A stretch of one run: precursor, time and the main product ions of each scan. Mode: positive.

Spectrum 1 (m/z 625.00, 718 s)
603.4446,100 559.4186,69 427.3399,47 367.1898,46 515.3929,44 554.3698,38 471.3656,36 201.0470,33 604.4480,33 279.0943,31 383.3138,31 458.3033,27 560.4215,21 133.0867,20 554.8724,20 553.3621,18 309.2792,17 619.4166,16

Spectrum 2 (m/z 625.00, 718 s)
603.4445,100 559.4183,91 515.3922,70 427.3399,69 471.3660,63 367.1890,50 383.3135,48 201.0469,32 604.4474,31 554.3706,30 279.0940,28 560.4218,28 458.3031,24 516.3958,20 133.0865,19 309.2791,17 472.3697,16 553.3632,16

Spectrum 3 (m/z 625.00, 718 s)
559.4181,100 515.3919,100 471.3656,93 427.3392,90 603.4443,80 383.3130,53 367.1894,48 560.4213,30 516.3960,27 279.0939,27 201.0470,25 604.4474,25 472.3689,23 554.3694,21 458.3042,21 428.3425,20 309.2787,17 133.0863,16

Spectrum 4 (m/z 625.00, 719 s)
471.3672,100 515.3938,94 427.3407,93 559.4203,72 383.3145,46 367.1903,43 603.4462,40 472.3708,26 279.0943,25 516.3970,25 201.0471,24 428.3438,22 89.0602,21 560.4236,21 458.3035,17 554.3716,16 309.2795,15 133.0863,15

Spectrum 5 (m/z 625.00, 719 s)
471.3658,100 427.3394,82 515.3921,81 559.4188,51 367.1893,40 383.3133,33 472.3696,25 516.3958,23 603.4437,22 201.0468,20 428.3427,19 279.0939,19 560.4215,15 309.2792,14 605.4061,14 566.6231,13 458.3035,12 554.3690,11

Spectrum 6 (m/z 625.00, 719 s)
471.3659,100 427.3398,82 515.3922,73 367.1897,45 559.4186,36 472.3698,25 383.3138,25 279.0940,21 516.3957,21 201.0470,20 428.3438,19 605.4042,17 309.2792,16 566.6231,15 603.4440,13 458.3029,12 613.4244,11 554.3705,10

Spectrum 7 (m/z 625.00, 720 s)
471.3660,100 427.3398,77 367.1894,63 515.3922,61 201.0467,28 279.0943,27 559.4188,26 605.4036,25 472.3698,24 383.3132,20 309.2793,19 428.3431,18 566.6246,18 613.4257,18 516.3956,16 605.9058,14 458.3027,13 554.3703,13

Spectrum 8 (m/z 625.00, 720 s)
367.1893,100 471.3657,98 427.3396,76 515.3927,58 279.0938,48 605.4046,45 201.0470,43 613.4240,36 309.2792,30 605.9076,25 559.4186,24 472.3692,23 566.6237,23 383.3141,19 569.4022,19 428.3438,18 368.1928,17 554.3707,17

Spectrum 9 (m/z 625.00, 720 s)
367.1894,100 471.3659,53 605.4051,47 201.0470,45 279.0941,45 427.3393,40 613.4238,31 605.9060,29 515.3915,29 309.2794,25 569.4022,23 583.3912,18 368.1931,17 566.6238,16 525.3746,15 531.3860,15 142.9390,14 472.3696,14

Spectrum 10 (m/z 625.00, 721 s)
367.1891,100 605.4043,52 201.0467,43 279.0937,42 284.2947,31 471.3653,31 605.9064,30 309.2791,25 613.4228,24 569.4025,24 427.3392,23 583.3909,20 525.3756,19 531.3862,17 515.3915,16 368.1921,15 142.9389,15 619.4045,14

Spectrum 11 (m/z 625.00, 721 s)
367.1892,100 284.2951,61 605.4034,51 201.0469,42 279.0941,41 605.9069,32 583.3908,25 309.2794,23 569.4016,18 525.3740,17 471.3648,17 368.1932,17 531.3868,16 583.8919,15 606.4069,14 427.3391,14 619.4044,14 597.3888,13

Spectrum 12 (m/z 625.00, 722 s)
367.1892,100 284.2954,90 605.4050,59 279.0938,42 201.0468,41 605.9070,36 583.3914,32 309.2798,21 583.8928,20 285.2984,18 531.3882,16 606.4083,15 368.1930,15 142.9389,14 508.5823,13 525.3748,13 597.3886,13 619.4034,12

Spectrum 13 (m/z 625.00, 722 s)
284.2952,100 367.1893,98 605.4044,60 583.3908,43 201.0470,40 279.0940,38 605.9057,38 583.8926,24 285.2987,20 309.2791,18 368.1931,17 531.3866,16 508.5815,15 606.4070,14 142.9391,13 597.3879,12 619.4012,12 575.3776,12

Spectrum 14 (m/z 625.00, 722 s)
367.1892,100 284.2956,97 605.4051,69 583.3917,55 279.0939,41 605.9063,39 201.0471,38 583.8939,32 285.2984,18 606.4095,16 368.1929,16 309.2788,16 531.3875,16 575.3787,15 142.9386,15 508.5819,14 597.3873,13 584.3945,13

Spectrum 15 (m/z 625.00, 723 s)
367.1891,100 583.3919,72 605.4047,71 284.2957,68 605.9061,45 583.8931,42 201.0470,42 279.0938,40 584.3952,18 368.1927,18 606.4075,18 531.3867,15 575.3768,15 309.2794,14 619.4030,14 617.4595,14 117.0915,13 142.9388,13

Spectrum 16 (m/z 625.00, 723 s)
367.1892,100 583.3915,93 605.4050,78 583.8934,59 605.9062,50 279.0938,47 201.0469,44 284.2951,36 584.3943,22 606.4072,20 575.3798,19 368.1928,17 617.4600,16 531.3839,16 619.4039,14 553.3624,14 117.0912,14 383.3133,14

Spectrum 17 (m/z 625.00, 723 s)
583.3918,100 367.1895,84 605.4047,69 583.8936,61 605.9068,43 201.0468,34 279.0939,33 584.3936,22 575.3797,18 606.4066,17 617.4595,16 553.3630,15 284.2948,14 368.1933,14 566.6240,14 619.4032,14 383.3131,13 531.3853,13

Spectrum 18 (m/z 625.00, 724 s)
583.3918,100 367.1890,67 583.8935,62 605.4040,54 605.9069,36 279.0939,31 201.0470,31 584.3944,21 566.6232,17 553.3621,14 606.4072,14 617.4593,14 383.3131,13 575.3793,13 619.4024,11 368.1929,11 117.0914,11 175.1336,9

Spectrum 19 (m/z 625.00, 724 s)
583.3917,100 583.8938,64 367.1893,55 605.4050,45 605.9070,27 279.0943,25 201.0468,25 584.3942,22 566.6235,17 553.3620,13 383.3124,12 606.4089,12 617.4592,11 117.0916,10 575.3781,10 619.4034,9 368.1923,8 175.1327,8

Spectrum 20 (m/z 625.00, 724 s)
583.3915,100 583.8934,62 367.1890,43 605.4047,34 279.0941,22 605.9058,22 584.3949,21 201.0467,20 566.6226,14 553.3623,11 383.3136,10 617.4590,9 606.4081,9 117.0912,9 619.4034,8 575.3812,8 558.6785,8 564.6080,8

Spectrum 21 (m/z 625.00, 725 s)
583.3917,100 583.8937,62 367.1891,36 605.4053,29 584.3951,23 279.0941,18 605.9068,18 201.0468,18 566.6229,11 383.3129,9 553.3618,9 117.0913,8 619.4049,8 617.4597,8 564.6082,7 606.4084,7 531.3524,7 448.2107,6

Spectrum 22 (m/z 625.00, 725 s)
583.3920,100 583.8936,62 367.1898,28 584.3948,22 605.4055,20 201.0469,16 279.0941,15 605.9068,12 117.0915,8 531.3541,7 553.3632,7 591.3782,7 383.3137,7 584.8962,6 619.4022,6 617.4597,6 448.2107,6 175.1326,6

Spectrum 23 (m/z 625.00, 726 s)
583.3922,100 583.8940,62 367.1894,24 584.3955,22 605.4049,16 279.0941,15 201.0471,14 605.9056,9 531.3525,8 117.0911,7 591.3777,7 553.3627,6 617.4611,6 529.3297,6 175.1335,6 448.2116,6 584.8967,6 619.4017,5

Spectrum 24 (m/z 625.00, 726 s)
583.3921,100 583.8940,63 584.3958,22 367.1895,20 201.0472,14 279.0938,13 605.4058,12 605.9064,7 531.3531,7 591.3774,7 117.0911,7 298.3114,7 584.8967,6 175.1332,6 617.4605,5 448.2110,5 619.4044,5 529.3291,5

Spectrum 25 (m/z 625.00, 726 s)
583.3920,100 583.8942,63 584.3957,23 367.1898,18 279.0939,12 201.0473,12 605.4047,10 298.3106,8 531.3534,8 591.3781,7 117.0911,7 605.9067,6 584.8958,6 448.2114,6 175.1336,5 617.4605,5 133.0867,5 619.4053,4

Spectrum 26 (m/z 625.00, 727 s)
583.3924,100 583.8939,62 584.3956,22 367.1894,16 279.0941,12 201.0471,11 605.4063,8 591.3768,7 117.0915,7 531.3525,7 298.3108,7 448.2114,6 584.8971,6 175.1335,5 133.0866,5 605.9071,5 617.4594,4

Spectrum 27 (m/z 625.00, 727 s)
583.3928,100 583.8945,64 584.3958,22 367.1900,15 201.0472,11 279.0942,10 591.3787,7 605.4061,7 531.3543,7 448.2123,6 117.0915,6 584.8966,6 298.3112,5 175.1337,5 133.0866,5 573.4340,4

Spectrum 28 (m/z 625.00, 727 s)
583.3919,100 583.8937,62 584.3954,23 367.1897,14 279.0939,10 201.0468,10 448.2104,6 117.0913,6 591.3773,6 584.8962,6 531.3536,6 605.4067,5 133.0866,5 537.3761,5 573.4327,5 175.1334,4

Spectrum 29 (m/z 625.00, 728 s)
583.3919,100 583.8937,62 584.3958,23 367.1895,13 201.0469,10 279.0943,9 448.2106,6 117.0913,6 584.8957,6 133.0870,5 591.3788,5 531.3520,5 573.4337,5 175.1336,5 605.4029,4

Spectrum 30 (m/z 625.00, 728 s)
583.3921,100 583.8940,63 584.3954,23 367.1898,12 279.0944,10 201.0468,10 448.2112,7 117.0914,6 584.8964,6 133.0869,6 573.4343,5 591.3787,5 522.5982,5 175.1340,5 531.3518,4

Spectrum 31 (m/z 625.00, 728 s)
583.3921,100 583.8940,64 522.5980,27 584.3954,22 367.1895,12 279.0939,11 523.6015,10 201.0471,10 448.2106,8 584.8964,6 117.0912,6 133.0868,6 573.4348,6 175.1335,5 549.4881,5 283.2640,4 591.3785,4 311.2950,4

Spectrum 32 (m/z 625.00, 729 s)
583.3922,100 522.5980,86 583.8938,64 523.6013,32 584.3958,23 367.1898,11 201.0470,11 279.0941,10 448.2115,9 133.0875,7 117.0916,7 573.4346,7 584.8972,6 283.2636,6 311.2950,6 549.4882,6 524.6046,5 455.3346,5

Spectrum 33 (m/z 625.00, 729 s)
522.5981,100 583.3922,62 583.8945,40 523.6014,36 584.3962,14 279.0944,7 367.1899,7 201.0470,7 524.6046,6 448.2109,6 133.0875,5 283.2640,4 549.4883,4 117.0916,4 455.3347,4

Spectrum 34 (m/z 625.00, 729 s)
522.5978,100 583.3920,48 523.6012,38 583.8939,30 584.3951,11 524.6043,7 201.0466,5 279.0940,5 367.1900,5 448.2108,4 549.4882,4 133.0875,4

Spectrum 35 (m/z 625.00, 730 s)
522.5977,100 583.3920,45 523.6010,39 583.8939,29 584.3951,11 524.6042,7 201.0470,5 279.0939,5 367.1897,5 448.2109,5 549.4880,5

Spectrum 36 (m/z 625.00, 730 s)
522.5976,100 583.3918,49 523.6011,38 583.8936,30 584.3942,12 606.3950,9 524.6044,7 549.4883,6 201.0469,6 279.0942,6 606.8970,5 448.2109,5 367.1895,5 499.3614,5 133.0863,5 546.3560,4

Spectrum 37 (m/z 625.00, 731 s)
522.5977,100 583.3918,55 523.6010,37 583.8939,35 606.3949,20 584.3924,16 606.8970,13 549.4876,8 201.0470,7 279.0941,7 448.2113,7 546.3555,7 524.6041,6 543.3873,6 584.8919,6 133.0864,6 367.1896,5 607.3975,5

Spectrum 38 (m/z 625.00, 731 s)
522.5976,100 583.3920,71 606.3947,44 583.8936,43 523.6016,37 606.8965,28 584.3903,26 549.4886,13 584.8883,11 607.3983,10 546.3557,10 201.0473,9 448.2110,9 279.0941,9 133.0863,8 543.3873,7 524.6043,6 367.1897,6

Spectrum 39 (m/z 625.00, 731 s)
522.5974,100 583.3919,92 606.3947,81 583.8936,57 584.3873,53 606.8966,51 523.6009,38 584.8866,26 549.4879,20 607.3979,20 546.3561,15 448.2107,13 279.0938,12 201.0471,12 133.0862,11 614.3814,9 367.1897,9 546.8565,8

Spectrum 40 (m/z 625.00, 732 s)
606.3945,100 583.3922,95 522.5978,82 584.3854,81 606.8967,63 583.8939,60 584.8849,42 523.6015,31 549.4878,26 607.3978,23 546.3556,17 585.3861,15 201.0470,15 448.2112,14 279.0939,14 562.3706,14 614.3810,13 133.0865,12

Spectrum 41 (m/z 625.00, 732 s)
584.3844,100 583.3923,91 606.3946,90 522.5980,61 606.8968,57 584.8851,56 583.8940,55 549.4882,28 562.3691,26 603.3512,24 523.6010,23 607.3986,21 585.3851,19 546.3555,17 279.0943,16 562.8704,16 201.0469,15 448.2104,13

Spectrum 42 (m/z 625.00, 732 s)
584.3839,100 583.3920,73 606.3947,60 584.8844,56 583.8938,46 522.5975,42 562.3685,41 603.3511,37 606.8968,36 549.4883,29 562.8702,24 585.3859,21 546.3563,16 523.6006,15 607.3987,14 279.0937,14 201.0470,13 448.2109,12

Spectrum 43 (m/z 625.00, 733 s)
584.3834,100 583.3917,68 562.3683,64 584.8845,57 603.3503,49 583.8937,42 562.8704,37 606.3945,37 522.5976,33 549.4879,33 606.8968,24 585.3856,20 540.3554,17 546.3551,16 604.3540,16 563.3727,15 279.0937,14 201.0467,14

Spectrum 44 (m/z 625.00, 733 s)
562.3688,100 584.3842,98 583.3918,75 603.3510,63 562.8701,59 584.8846,56 583.8939,48 549.4879,46 540.3559,38 522.5975,34 606.3948,23 563.3721,23 540.8570,22 585.3855,20 604.3549,20 546.3561,20 279.0941,17 201.0468,17

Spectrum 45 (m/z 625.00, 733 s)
562.3681,100 583.3914,65 584.3842,64 540.3552,60 562.8701,58 549.4874,48 603.3501,46 583.8931,40 540.8571,35 584.8849,34 522.5976,28 563.3717,23 550.4908,18 546.3547,17 201.0468,17 439.3184,16 279.0939,15 448.2107,15

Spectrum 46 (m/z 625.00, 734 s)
562.3688,100 540.3550,99 583.3916,72 549.4879,65 562.8701,57 540.8568,54 584.3856,44 583.8940,44 603.3509,34 518.3425,32 522.5975,27 563.3726,23 550.4906,22 584.8851,22 279.0943,21 201.0469,20 546.3551,20 487.3251,19

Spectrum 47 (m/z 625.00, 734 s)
540.3558,100 549.4883,68 562.3689,64 583.3921,59 540.8577,57 518.3426,48 562.8705,37 583.8936,36 518.8442,27 584.3894,27 550.4912,25 242.2487,22 487.3259,22 522.5975,21 201.0470,20 541.3593,20 279.0940,19 546.3561,18

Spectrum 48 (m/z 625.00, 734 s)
540.3557,100 549.4883,83 518.3422,76 583.3923,58 540.8572,57 518.8439,42 562.3683,39 583.8939,35 550.4913,30 487.3250,26 242.2484,26 279.0940,22 201.0468,22 562.8702,21 522.5975,20 496.3290,20 448.2108,19 541.3583,18

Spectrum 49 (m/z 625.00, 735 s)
518.3422,100 549.4874,97 540.3549,78 583.3923,58 518.8439,54 540.8566,43 496.3287,37 550.4911,35 583.8929,34 487.3248,32 279.0939,28 201.0467,28 242.2484,24 448.2104,20 522.5974,20 496.8306,20 519.3453,18 562.3683,18

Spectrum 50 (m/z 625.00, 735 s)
549.4881,100 518.3426,95 496.3293,55 518.8440,50 583.3930,47 540.3554,44 550.4915,36 487.3256,35 496.8315,29 201.0469,26 583.8932,26 279.0939,26 540.8572,24 582.3834,18 448.2107,18 522.5980,17 519.3452,17 487.8257,16

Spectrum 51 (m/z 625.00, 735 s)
549.4877,100 518.3423,65 496.3293,64 583.3936,38 550.4913,36 518.8436,35 487.3254,34 496.8307,31 279.0939,26 201.0470,24 583.8931,20 540.3563,19 474.3167,18 487.8255,17 448.2102,16 582.3821,15 522.5969,14 529.4075,13

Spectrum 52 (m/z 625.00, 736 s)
549.4873,100 496.3288,60 518.3416,36 550.4905,35 487.3242,34 496.8303,31 583.3916,29 279.0936,27 474.3152,26 201.0464,25 518.8438,20 487.8247,16 583.8920,14 448.2099,14 474.8172,13 529.4071,13 522.5969,13 582.3830,13

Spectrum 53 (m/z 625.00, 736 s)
549.4874,100 496.3290,47 550.4910,35 474.3158,33 487.3245,32 279.0938,25 201.0469,24 583.3916,23 496.8311,23 474.8176,17 518.3412,16 487.8256,16 448.2103,12 582.3820,12 529.4080,12 583.8926,11 133.0866,10 522.5967,10

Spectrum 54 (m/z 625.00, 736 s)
549.4882,100 550.4911,36 474.3158,35 487.3257,31 496.3293,28 201.0471,23 279.0940,21 562.4071,20 583.3923,18 474.8180,18 487.8261,15 496.8308,14 448.2103,11 529.4079,11 583.8940,10 133.0869,10 452.3030,10 582.3823,10

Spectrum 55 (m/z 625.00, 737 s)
549.4880,100 550.4915,37 562.4081,33 474.3162,30 487.3263,30 279.0944,23 201.0470,22 583.3923,15 474.8180,14 487.8273,14 452.3032,14 496.3289,14 563.4088,12 448.2109,10 529.4081,10 582.3820,9 133.0862,9 522.5979,9

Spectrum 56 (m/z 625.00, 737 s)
549.4882,100 562.4081,40 550.4914,36 487.3253,25 279.0937,21 201.0470,20 474.3165,20 452.3031,16 563.4102,13 583.3915,12 487.8257,11 536.6125,10 474.8189,10 448.2109,8 582.3820,8 612.4108,8 529.4076,8 133.0868,8

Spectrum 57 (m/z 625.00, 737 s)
549.4877,100 550.4911,37 562.4077,36 487.3255,26 279.0940,22 201.0466,20 452.3023,14 563.4097,14 536.6132,12 474.3162,12 487.8258,11 583.3914,11 612.4106,10 522.5970,8 485.3815,8 133.0862,8 582.3814,8 548.6133,8

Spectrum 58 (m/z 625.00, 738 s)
549.4876,100 550.4910,38 562.4073,27 279.0935,21 487.3250,21 201.0467,20 612.4109,13 452.3023,12 583.3906,10 536.6124,10 487.8255,10 563.4091,9 612.9128,9 522.5972,8 485.3806,8 582.3793,7 133.0857,7 551.4947,7

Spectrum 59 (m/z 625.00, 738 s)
549.4875,100 550.4914,36 201.0469,22 279.0933,21 487.3253,17 612.4113,15 562.4066,14 612.9138,10 485.3805,9 536.6125,9 133.0865,8 583.3915,8 487.8254,8 522.5977,7 551.4945,7 471.2366,7 604.3975,7 582.3817,7

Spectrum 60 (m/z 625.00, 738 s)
549.4879,100 550.4910,36 279.0941,21 612.4116,20 201.0469,20 487.3258,14 612.9138,13 175.0164,10 133.0869,10 485.3811,9 471.2366,9 583.3909,8 608.4611,8 604.3975,7 551.4944,7 536.6140,7 487.8253,7 117.0912,7

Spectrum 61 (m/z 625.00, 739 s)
549.4875,100 550.4907,36 612.4119,25 175.0155,20 201.0465,19 279.0934,18 612.9138,16 608.4605,11 487.3257,11 485.3811,11 471.2363,9 604.3967,8 582.3818,8 613.4172,8 133.0863,8 117.0910,8 583.3895,8 551.4938,7

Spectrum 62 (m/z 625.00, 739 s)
549.4874,100 550.4907,37 612.4116,31 175.0158,28 612.9142,20 201.0466,20 279.0937,19 608.4596,14 485.3820,11 421.2484,10 471.2368,9 133.0865,9 604.3969,9 582.3823,8 613.4136,8 487.3251,8 583.3898,8 117.0915,7

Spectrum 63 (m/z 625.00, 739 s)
549.4879,100 612.4122,39 550.4909,36 175.0160,32 612.9144,25 279.0940,20 201.0470,19 608.4613,16 421.2477,12 613.4155,11 485.3806,11 471.2364,10 582.3821,10 133.0868,10 604.3981,9 196.9977,8 117.0916,8 583.3873,8

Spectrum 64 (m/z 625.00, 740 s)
549.4879,100 612.4125,47 550.4912,37 612.9143,31 175.0159,27 279.0940,18 201.0467,18 608.4609,15 613.4149,12 485.3809,12 471.2367,11 133.0863,10 582.3818,9 421.2477,9 604.3986,9 583.3857,8 117.0915,8 369.2987,7

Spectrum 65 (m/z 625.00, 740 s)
549.4878,100 612.4125,57 612.9146,37 550.4913,36 279.0939,20 201.0468,20 175.0159,18 613.4158,14 471.2362,12 485.3814,11 608.4609,11 582.3828,11 133.0862,10 583.3873,8 369.2979,8 117.0911,8 604.3991,8 551.3927,8

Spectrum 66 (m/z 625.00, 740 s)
549.4879,100 612.4127,66 612.9147,45 550.4914,35 201.0472,21 279.0942,20 613.4156,16 617.4594,15 471.2366,13 485.3813,12 582.3829,12 133.0864,11 117.0915,9 369.2973,8 175.0159,8 583.3868,8 551.4946,8 608.4603,8

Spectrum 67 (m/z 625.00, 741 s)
549.4877,100 612.4124,79 612.9149,51 550.4914,35 617.4603,31 613.4161,21 201.0467,20 279.0939,19 471.2366,13 485.3811,13 133.0863,12 582.3835,12 618.4624,10 117.0915,9 369.2977,9 551.4940,8 583.3876,7 582.8857,7

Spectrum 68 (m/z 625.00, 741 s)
549.4874,100 612.4121,93 612.9142,61 617.4597,55 550.4910,36 613.4151,23 279.0940,21 201.0466,20 618.4632,19 573.4341,15 471.2364,15 485.3808,13 582.3827,13 133.0865,12 117.0913,9 369.2978,9 551.4932,7 175.1334,7

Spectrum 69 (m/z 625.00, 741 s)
612.4125,100 549.4879,94 617.4602,74 612.9146,65 550.4906,33 573.4343,29 613.4161,25 618.4634,24 201.0468,20 279.0939,19 471.2363,14 485.3812,13 133.0867,12 582.3824,11 529.4077,10 574.4370,10 117.0914,9 369.2971,8

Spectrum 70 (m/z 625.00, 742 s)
612.4122,100 549.4874,83 617.4595,79 612.9137,67 573.4333,48 550.4910,30 618.4631,26 613.4153,25 529.4070,20 279.0937,17 201.0468,17 574.4366,15 485.3810,14 471.2361,12 133.0864,10 582.3825,9 117.0910,9 369.2975,8

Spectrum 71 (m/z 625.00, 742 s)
612.4121,100 549.4878,72 612.9144,66 617.4597,65 573.4337,62 529.4077,36 550.4910,27 613.4160,24 618.4636,21 485.3810,20 574.4374,20 279.0942,16 201.0467,15 471.2361,11 530.4117,10 133.0864,9 441.3547,8 117.0911,8

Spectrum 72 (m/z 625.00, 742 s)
612.4124,100 573.4337,68 612.9143,65 549.4876,65 529.4073,53 617.4595,44 485.3813,33 613.4160,24 550.4909,24 574.4368,21 441.3547,16 530.4109,15 618.4631,15 279.0939,13 201.0467,12 471.2371,11 486.3852,9 133.0868,8

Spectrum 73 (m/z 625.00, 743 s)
612.4124,100 529.4077,71 612.9147,67 573.4338,62 549.4879,60 485.3817,54 441.3549,28 613.4169,25 617.4598,25 550.4908,22 530.4113,20 574.4374,19 397.3290,15 486.3850,14 279.0937,14 201.0470,13 550.6275,12 471.2366,10

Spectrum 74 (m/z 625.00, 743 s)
612.4123,100 529.4073,76 485.3812,72 612.9143,66 549.4875,56 550.6281,50 573.4336,43 441.3546,43 613.4161,24 530.4111,21 397.3290,21 550.4905,20 551.6313,20 486.3846,19 574.4371,14 279.0940,12 201.0469,11 617.4597,11

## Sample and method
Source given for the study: cover crops
Study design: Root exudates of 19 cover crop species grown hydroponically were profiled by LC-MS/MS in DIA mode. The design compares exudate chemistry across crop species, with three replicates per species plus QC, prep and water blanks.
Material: root exudate
Setting: hydroponic
Method: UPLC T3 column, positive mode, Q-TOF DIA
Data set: CoverCrop RootExudates LCMS/MS DIA
